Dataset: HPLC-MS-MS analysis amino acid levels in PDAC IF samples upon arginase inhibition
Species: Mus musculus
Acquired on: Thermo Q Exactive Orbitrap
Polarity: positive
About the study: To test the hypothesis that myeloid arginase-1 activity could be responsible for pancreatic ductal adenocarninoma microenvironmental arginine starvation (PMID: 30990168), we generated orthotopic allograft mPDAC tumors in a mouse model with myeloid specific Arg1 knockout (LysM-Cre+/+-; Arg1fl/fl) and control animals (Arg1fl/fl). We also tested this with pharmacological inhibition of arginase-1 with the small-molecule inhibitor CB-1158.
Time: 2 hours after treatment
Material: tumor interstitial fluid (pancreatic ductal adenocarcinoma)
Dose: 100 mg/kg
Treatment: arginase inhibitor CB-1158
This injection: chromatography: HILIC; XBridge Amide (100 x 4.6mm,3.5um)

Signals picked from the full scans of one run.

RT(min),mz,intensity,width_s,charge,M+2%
7.60,144.9271,6.1e4,17,-,-
7.60,154.0651,5.8e4,7,-,-
7.60,284.9719,3.8e4,13,-,-
7.63,199.0009,4.1e5,31,-,-
7.63,216.0538,3.9e5,11,-,-
7.63,218.9429,3.7e5,18,-,-
7.63,260.0439,2.3e5,27,-,-
7.63,191.1750,2.0e5,9,-,-
7.63,185.0210,1.8e5,27,-,-
7.63,157.0389,1.4e5,10,-,-
7.63,364.2442,1.2e5,7,-,-
7.63,314.0305,1.2e5,13,-,-
7.63,317.0477,1.1e5,10,-,-
7.63,152.9349,1.0e5,8,-,-
7.63,160.9010,9.6e4,20,-,-
7.63,118.6866,8.8e4,7,-,-
7.63,239.9764,7.8e4,16,-,-
7.63,373.9982,7.7e4,9,-,-
7.63,120.0686,5.3e4,13,-,-
7.63,171.1125,4.7e4,20,-,-
7.63,360.9568,4.5e4,8,-,-
7.63,176.8751,4.0e4,7,-,-
7.65,74.0963,5.1e5,19,-,-
7.65,222.0707,3.1e5,8,-,-
7.65,183.0612,3.0e5,27,-,-
7.65,196.9519,2.8e5,24,-,-
7.65,138.9381,2.5e5,23,-,-
7.65,182.0577,2.4e5,11,-,-
7.65,184.0451,2.3e5,24,-,-
7.65,244.1110,2.1e5,7,1,-
7.65,240.1087,2.0e5,13,-,-
7.65,245.1491,2.0e5,20,-,-
7.65,94.9295,1.9e5,23,-,-
7.65,298.0567,1.8e5,8,-,-
7.65,238.0446,1.6e5,8,-,-
7.65,276.0747,1.6e5,10,-,-
7.65,139.0177,1.3e5,28,-,-
7.65,214.0002,9.4e4,8,-,-
7.65,300.1199,8.9e4,10,-,-
7.65,166.1070,7.9e4,10,-,-
7.65,220.9411,7.5e4,14,-,-
7.65,224.0874,6.9e4,27,-,-
7.65,206.0271,6.3e4,19,-,-
7.65,172.1329,6.0e4,37,-,-
7.67,118.1339,4.4e5,8,-,-
7.67,156.0351,2.4e5,7,-,-
7.70,237.9784,4.7e5,23,-,-
7.70,202.9688,3.7e5,19,-,-
7.70,278.9550,2.8e5,17,-,-
7.70,104.1000,2.3e5,24,-,-
7.70,222.1829,2.1e5,9,-,-
7.70,240.0651,1.6e5,30,-,-
7.70,207.9976,1.3e5,8,-,-
7.70,75.0570,1.1e5,43,-,-
7.70,188.1278,8.5e4,16,-,-
7.70,259.0596,8.4e4,15,-,-
7.70,192.0239,6.1e4,7,-,-
7.70,185.0915,5.8e4,9,-,-
7.70,270.9822,5.4e4,7,-,-
7.70,183.0241,4.6e4,21,-,-
7.70,60.0803,3.8e4,7,-,-
7.72,247.2011,7.8e5,9,1,-
7.72,189.9873,3.9e5,10,-,-
7.72,104.0934,2.5e5,7,-,-
7.72,205.9610,2.4e5,9,-,-
7.72,78.9555,2.0e5,21,-,-
7.72,324.0812,1.9e5,9,-,-
7.72,167.0312,1.7e5,10,-,-
7.72,407.2375,1.5e5,9,-,-
7.72,85.0276,1.5e5,8,-,-
7.72,103.6136,1.1e5,13,-,-
7.72,152.0704,1.0e5,16,-,-
7.72,104.6030,9.8e4,8,-,-
7.72,302.0901,7.4e4,9,-,-
7.72,82.0262,6.5e4,35,-,-
7.75,252.0458,4.2e5,9,-,-
7.75,236.0717,3.4e5,9,-,-
7.75,183.0051,2.4e5,10,-,-
7.75,199.9987,2.4e5,30,-,-
7.75,189.0865,2.3e5,10,-,-
7.75,268.0195,1.8e5,6,-,-
7.75,308.1074,1.4e5,10,-,-
7.75,98.9748,1.0e5,31,-,-
7.77,148.1136,4.4e5,21,-,-
7.77,184.0377,4.1e5,8,-,-
7.77,207.2061,3.3e5,7,-,-
7.77,205.1204,2.9e5,11,-,-
7.77,124.0944,1.8e5,6,-,-
7.77,200.0117,1.6e5,7,-,-
7.77,269.0441,1.3e5,9,-,-
7.77,191.1107,1.2e5,13,-,-
7.77,290.0758,1.1e5,8,-,-
7.77,227.0424,1.1e5,8,-,-
7.77,257.9925,1.0e5,7,-,-
7.77,280.0484,9.9e4,6,-,-
7.77,74.0236,9.5e4,10,-,-
7.77,60.0809,9.3e4,14,-,-
7.77,223.0081,8.1e4,24,-,-
7.79,204.1306,7.0e5,11,-,-
7.79,178.0237,6.2e5,8,-,-
7.79,127.0757,3.4e5,10,-,-
7.79,168.0637,2.6e5,7,-,-
7.79,194.1122,2.3e5,11,-,-
7.79,193.9978,1.7e5,8,-,-
7.79,85.0275,1.5e5,11,-,-
7.79,190.1013,8.9e4,8,-,-
7.82,130.0672,7.1e5,11,-,-
7.82,104.1117,6.5e5,24,-,-
7.82,162.0498,5.2e5,8,-,-
7.82,104.0674,5.0e5,17,-,-
7.82,338.0861,4.2e5,7,-,-
7.82,123.0439,4.0e5,11,-,-
7.82,176.0105,2.9e5,7,-,-
7.82,310.9737,2.8e5,6,-,-
7.82,192.1171,2.5e5,7,-,-
7.82,160.0365,1.9e5,7,-,-
7.82,420.0139,1.8e5,17,-,-
7.82,173.0814,1.7e5,11,-,-
7.82,204.0147,1.6e5,8,-,-
7.82,119.0487,1.5e5,11,-,-
7.82,203.9317,1.5e5,11,-,-
7.82,144.0960,1.5e5,10,-,-
7.82,147.0439,1.4e5,11,-,-
7.82,211.0118,1.3e5,7,-,-
7.82,261.9454,9.3e4,6,-,-
7.82,244.2015,9.3e4,7,-,-
7.82,183.0778,9.3e4,8,-,-
7.82,211.0686,8.9e4,7,-,-
7.82,147.1172,7.7e4,11,-,-
7.82,105.0661,5.8e4,42,-,-
7.82,365.1557,5.4e4,11,-,-
7.84,246.0215,8.1e5,14,-,-
7.84,307.0952,6.9e5,7,1,-
7.84,435.9885,3.0e5,7,-,-
7.84,88.0756,2.3e5,180,-,-
7.84,204.9949,1.9e5,16,-,-
7.84,294.9998,1.7e5,7,-,-
7.84,196.1075,1.6e5,10,-,-
7.84,411.1167,1.2e5,7,-,-
7.84,495.1249,1.1e5,7,-,-
7.84,442.1361,9.2e4,7,-,-
7.84,121.1002,8.3e4,27,-,-
7.84,113.0707,8.1e4,50,-,-
7.84,264.0320,7.1e4,10,-,-
7.84,171.0761,6.2e4,19,-,-
7.86,493.1292,7.6e5,7,-,-
7.86,330.0092,5.4e5,14,-,-
7.86,149.9995,3.9e5,17,-,-
7.86,126.0135,3.4e5,16,-,-
7.86,165.1263,3.4e5,7,-,-
7.86,126.0042,3.3e5,13,-,-
7.86,198.0870,2.6e5,9,-,-
7.86,265.0161,2.4e5,13,-,-
7.86,149.0070,2.1e5,17,-,-
7.86,499.1427,1.8e5,7,-,-
7.86,306.0481,1.3e5,9,-,-
7.86,233.1345,1.3e5,13,-,-
7.86,67.0417,1.3e5,90,-,-
7.86,251.1101,1.2e5,6,-,-
7.86,368.1144,1.1e5,9,-,-
7.86,230.0439,9.8e4,13,-,-
7.86,286.9980,9.5e4,6,-,-
7.86,288.9829,9.2e4,11,-,-
7.89,141.0655,7.8e5,14,-,-
7.89,189.0300,5.8e5,17,-,-
7.89,146.9800,1.7e5,33,-,-
7.89,80.9634,1.6e5,4,-,-
7.89,76.0878,1.3e5,10,-,-
7.89,287.0479,8.9e4,16,-,-
7.91,273.0180,5.8e5,16,-,-
7.91,165.9761,4.8e5,17,-,-
7.91,395.0237,3.7e5,6,-,-
7.91,270.0096,3.6e5,9,-,-
7.91,168.0435,2.8e5,10,-,-
7.91,252.0340,2.2e5,9,-,-
7.91,61.0285,2.1e5,46,-,-
7.91,288.9919,2.0e5,16,-,-
7.91,447.3455,1.3e5,17,-,-
7.91,271.0075,1.1e5,7,-,-
7.91,186.0540,1.1e5,10,-,-
7.91,109.0633,8.8e4,9,-,-
7.91,62.7580,5.9e4,6,-,-
7.94,295.1279,1.7e5,9,-,-
7.94,136.0423,1.2e5,9,-,-
7.94,119.0162,1.1e5,13,-,-
7.94,164.9771,9.8e4,11,-,-
7.94,64.9688,7.1e4,9,-,-
7.94,332.0051,5.2e4,11,-,-
7.96,126.0293,6.9e5,13,-,-
7.96,125.9705,5.2e5,11,-,-
7.96,126.0749,4.3e5,13,-,-
7.96,116.0641,3.1e5,13,-,-
7.96,144.0451,1.6e5,13,-,-
7.96,257.1161,1.5e5,10,-,-
7.96,184.0748,1.4e5,9,-,-
7.98,116.0654,6.7e5,8,-,-
7.98,126.0060,4.3e5,13,-,-
7.98,416.0029,2.3e5,14,-,-
7.98,133.0607,2.0e5,10,-,-
7.98,185.0587,1.9e5,13,-,-
